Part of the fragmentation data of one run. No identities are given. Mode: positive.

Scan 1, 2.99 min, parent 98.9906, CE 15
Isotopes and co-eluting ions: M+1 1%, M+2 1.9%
productMz: [63.1875, 90.7561, 96.1602]
rel: [636, 999, 681]

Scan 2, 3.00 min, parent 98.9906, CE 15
productMz: [52.8316, 95.7587]
rel: [500, 999]

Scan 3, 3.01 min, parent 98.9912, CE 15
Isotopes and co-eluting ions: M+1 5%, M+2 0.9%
productMz: [54.0451, 84.0031, 95.5761]
rel: [999, 221, 349]

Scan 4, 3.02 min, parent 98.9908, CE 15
productMz: [55.9322, 78.1600]
rel: [949, 999]

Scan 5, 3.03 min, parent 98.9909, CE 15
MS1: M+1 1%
productMz: [58.5513, 64.4124, 67.1199, 74.7946]
rel: [907, 999, 237, 513]

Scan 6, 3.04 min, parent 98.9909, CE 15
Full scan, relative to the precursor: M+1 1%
productMz: [66.4406, 78.2131, 92.9183, 93.0119, 94.6083]
rel: [999, 246, 645, 630, 323]

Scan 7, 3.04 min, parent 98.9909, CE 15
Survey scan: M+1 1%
productMz: [52.6616]
rel: [999]

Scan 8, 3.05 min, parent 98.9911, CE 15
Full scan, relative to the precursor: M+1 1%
productMz: [62.2098, 65.8049, 93.9751, 97.4732]
rel: [536, 807, 807, 999]

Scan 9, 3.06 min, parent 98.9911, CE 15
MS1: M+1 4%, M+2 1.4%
productMz: [54.7709, 76.2326]
rel: [999, 902]

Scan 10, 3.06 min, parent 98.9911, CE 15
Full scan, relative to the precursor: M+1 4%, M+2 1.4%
productMz: [89.6389, 95.3475]
rel: [512, 999]

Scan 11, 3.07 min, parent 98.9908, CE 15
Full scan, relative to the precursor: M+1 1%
productMz: [50.0727, 58.3873, 59.3085, 61.0435, 61.3478, 76.1941, 78.0992]
rel: [539, 839, 440, 300, 380, 999, 679]

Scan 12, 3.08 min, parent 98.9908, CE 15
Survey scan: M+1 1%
productMz: [69.5579]
rel: [999]

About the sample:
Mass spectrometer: Waters SYNAPT G2-S
